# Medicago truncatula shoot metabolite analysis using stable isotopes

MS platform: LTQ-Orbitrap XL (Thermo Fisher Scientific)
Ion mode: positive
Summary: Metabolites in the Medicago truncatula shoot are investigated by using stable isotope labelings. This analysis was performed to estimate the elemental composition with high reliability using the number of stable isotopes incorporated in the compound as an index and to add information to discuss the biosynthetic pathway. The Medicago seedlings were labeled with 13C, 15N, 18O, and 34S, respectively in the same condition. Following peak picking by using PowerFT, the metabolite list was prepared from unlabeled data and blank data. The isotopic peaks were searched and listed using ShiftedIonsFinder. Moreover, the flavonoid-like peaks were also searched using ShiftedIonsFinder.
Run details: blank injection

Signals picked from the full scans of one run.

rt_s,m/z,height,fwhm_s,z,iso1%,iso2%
456,444.405,2.3e4,107,-,-,-
456,246.170,2.2e4,263,-,-,-
456,169.937,2.2e4,71,-,-,-
456,200.387,1.4e4,122,-,-,-
456,195.093,1.2e4,58,-,-,-
456,130.086,1.1e4,327,-,-,-
456,134.997,1.0e4,39,-,-,-
456,133.976,1.0e4,31,-,-,-
456,320.067,8.8e3,24,-,-,-
458,472.436,2.9e4,552,-,-,-
458,126.990,2.1e4,861,-,-,-
458,347.298,1.4e4,493,-,-,-
458,312.013,9.9e3,139,-,-,-
460,262.165,1.3e4,104,-,-,-
460,232.928,9.5e3,221,-,-,-
463,244.238,1.2e4,181,-,-,-
463,218.175,1.1e4,236,-,-,-
465,168.920,1.2e4,292,-,-,-
470,202.180,3.0e4,44,-,-,-
473,300.290,2.5e4,390,-,-,-
473,214.107,1.3e4,205,-,-,-
473,258.243,8.9e3,308,-,-,-
477,195.083,1.1e4,34,-,-,-
485,152.128,2.0e4,339,-,-,-
487,233.175,1.1e4,498,-,-,-
492,322.238,1.5e4,381,-,-,-
495,128.107,2.1e4,395,-,-,-
500,173.154,9.6e3,138,-,-,-
500,344.316,9.3e3,222,-,-,-
502,171.146,1.0e4,79,-,-,-
507,272.258,1.2e4,381,-,-,-
507,1321.985,1.0e4,382,-,-,-
510,576.777,1.0e4,30,-,-,-
514,392.356,2.2e4,434,-,-,-
517,141.091,2.2e4,79,-,-,-
519,214.918,3.0e4,309,-,-,-
519,110.009,2.4e4,265,-,-,-
522,201.112,9.4e3,233,-,-,-
524,199.988,1.1e4,106,-,-,-
527,200.380,9.2e3,15,-,-,-
529,438.349,1.8e4,408,-,-,-
537,364.325,1.5e4,503,-,-,-
539,196.973,1.1e4,44,-,-,-
546,125.988,9.7e3,15,-,-,-
549,135.003,1.2e4,37,-,-,-
569,128.019,8.9e3,297,-,-,-
576,157.159,1.9e4,292,-,-,-
578,152.997,1.1e4,221,-,-,-
578,317.284,1.0e4,287,-,-,-
581,121.122,9.5e3,49,-,-,-
586,195.091,1.2e4,59,-,-,-
586,119.960,1.1e4,91,-,-,-
588,181.011,1.1e4,118,-,-,-
588,200.374,1.0e4,101,-,-,-
591,165.055,1.3e4,211,-,-,-
591,195.085,1.2e4,39,-,-,-
591,136.953,1.1e4,37,-,-,-
591,137.971,9.1e3,91,-,-,-
591,137.107,8.9e3,37,-,-,-
593,196.097,1.9e4,228,-,-,-
593,195.083,1.2e4,71,-,-,-
593,190.144,9.9e3,49,-,-,-
596,176.981,1.5e4,83,-,-,-
596,106.992,1.2e4,61,-,-,-
596,108.988,1.2e4,98,-,-,-
596,184.969,1.2e4,88,-,-,-
596,197.129,1.1e4,223,-,-,-
596,354.346,9.3e3,128,-,-,-
598,130.123,3.7e4,272,-,-,-
598,126.998,2.6e4,71,-,-,-
598,135.945,2.3e4,54,-,-,-
598,115.112,1.7e4,233,-,-,-
598,213.923,1.6e4,54,-,-,-
600,163.940,4.0e4,140,-,-,-
600,118.943,3.5e4,81,-,-,-
600,120.981,3.5e4,59,-,-,-
600,223.064,2.5e4,150,-,-,-
600,233.078,2.5e4,377,-,-,-
600,176.971,2.4e4,66,-,-,-
600,141.091,2.3e4,115,-,-,-
600,371.370,1.7e4,280,-,-,-
600,145.930,1.6e4,142,-,-,-
600,146.938,1.4e4,46,-,-,-
600,154.131,1.3e4,56,-,-,-
600,311.313,1.2e4,46,-,-,-
600,133.122,9.3e3,71,-,-,-
603,174.991,3.2e4,7,-,-,-
603,230.983,2.7e4,15,-,-,-
603,143.143,2.6e4,258,-,-,-
603,127.112,2.5e4,236,-,-,-
603,213.160,1.8e4,532,-,-,-
603,242.139,1.5e4,81,-,-,-
603,297.083,9.1e3,128,-,-,-
605,149.045,1.1e4,20,-,-,-
610,110.009,2.2e4,296,-,-,-
632,195.084,9.0e3,20,-,-,-
635,111.117,2.6e4,461,-,-,-
635,265.216,1.0e4,358,-,-,-
645,175.036,1.5e4,486,-,-,-
667,209.964,3.0e4,233,-,-,-
672,217.162,1.8e4,697,-,-,-
674,155.012,1.2e4,221,-,-,-
674,200.370,1.0e4,34,-,-,-
679,137.133,3.5e4,617,-,-,-
681,202.180,2.4e4,17,-,-,-
691,123.117,9.0e3,312,-,-,-
694,155.143,2.5e4,720,-,-,-
696,195.084,1.1e4,39,-,-,-
696,195.092,1.1e4,56,-,-,-
699,181.011,1.3e4,145,-,-,-
699,113.096,9.0e3,292,-,-,-
701,219.949,1.2e4,125,-,-,-
711,210.128,1.6e4,544,-,-,-
713,200.368,1.3e4,54,-,-,-
730,260.975,1.2e4,137,-,-,-
730,195.083,1.0e4,56,-,-,-
733,191.954,2.6e4,306,-,-,-
740,165.112,1.1e4,29,-,-,-
743,249.970,1.0e4,147,-,-,-
745,576.909,9.0e3,19,-,-,-
752,232.022,1.0e4,196,-,-,-
757,250.051,2.9e4,129,-,-,-
767,271.917,1.9e4,530,-,-,-
767,227.035,1.9e4,237,-,-,-
769,268.061,1.4e4,122,-,-,-
772,279.004,9.5e3,88,-,-,-
774,268.104,1.2e4,15,-,-,-
777,196.038,1.5e4,137,-,-,-
777,200.360,1.2e4,64,-,-,-
782,209.024,9.9e3,139,-,-,-
782,187.959,9.4e3,51,-,-,-
789,195.993,1.0e4,205,-,-,-
794,195.091,1.1e4,73,-,-,-
804,272.934,1.3e4,202,-,-,-
809,250.991,1.3e4,173,-,-,-
809,176.032,1.2e4,139,-,-,-
811,233.983,1.4e4,142,-,-,-
811,233.980,1.3e4,149,-,-,-
813,168.123,2.8e4,300,-,-,-
813,195.092,1.2e4,15,-,-,-
813,195.083,1.2e4,37,-,-,-
813,125.989,1.0e4,22,-,-,-
816,116.053,1.1e4,117,-,-,-
818,288.235,3.5e4,1458,-,-,-
818,206.022,1.3e4,161,-,-,-
821,261.149,1.7e4,794,-,-,-
826,254.009,1.6e4,169,-,-,-
848,210.113,2.4e4,37,-,-,-
852,122.096,3.6e4,22,-,-,-
860,178.123,1.6e4,29,-,-,-
860,187.960,1.0e4,56,-,-,-
860,210.024,9.5e3,253,-,-,-
862,179.128,9.0e3,250,-,-,-
875,183.988,9.8e3,20,-,-,-
877,208.133,1.9e4,15,1,24,-
879,171.035,8.9e3,54,-,-,-
884,121.086,2.1e4,17,-,-,-
884,200.357,1.1e4,49,-,-,-
911,200.356,1.3e4,34,-,-,-
911,147.047,1.2e4,121,-,-,-
911,183.989,9.5e3,43,-,-,-
916,131.052,9.9e3,63,-,-,-
932,288.922,9.0e3,26,-,-,-
935,209.946,1.4e4,357,-,-,-
940,206.139,1.4e4,10,-,-,-
940,180.990,1.1e4,533,-,-,-
944,195.085,1.4e4,27,-,-,-
944,167.010,1.2e4,22,-,-,-
957,414.270,2.7e4,300,-,-,-
957,393.292,1.6e4,43,-,-,-
959,288.920,1.2e4,77,-,-,-
966,139.123,8.9e3,55,-,-,-
973,195.083,1.1e4,87,-,-,-
976,199.997,2.5e4,739,-,-,-
978,158.964,1.5e4,303,-,-,-
981,171.006,1.6e4,670,-,-,-
981,200.351,1.3e4,63,-,-,-
993,157.084,1.6e4,38,-,-,-
998,195.085,1.4e4,22,-,-,-
998,195.091,1.4e4,55,-,-,-
998,167.010,1.4e4,14,-,-,-
998,167.016,1.1e4,22,-,-,-
998,125.988,1.0e4,19,-,-,-
998,171.146,9.8e3,70,-,-,-
1005,171.102,1.0e4,122,-,-,-
1010,160.097,1.2e4,10,-,-,-
1012,288.920,1.2e4,86,-,-,-
1014,200.346,1.2e4,21,-,-,-
1021,393.293,1.6e4,19,-,-,-
1026,187.960,1.2e4,163,-,-,-
1026,149.953,1.2e4,12,-,-,-
1026,178.561,9.5e3,57,-,-,-
1028,185.023,4.0e4,771,-,-,-
1028,577.251,9.9e3,33,-,-,-
1031,298.186,1.3e4,14,-,-,-
1031,275.110,1.2e4,14,-,-,-
1031,183.989,9.2e3,17,-,-,-
1033,270.155,1.2e4,14,-,-,-
1047,190.993,1.4e4,353,-,-,-
1047,200.342,1.3e4,46,-,-,-
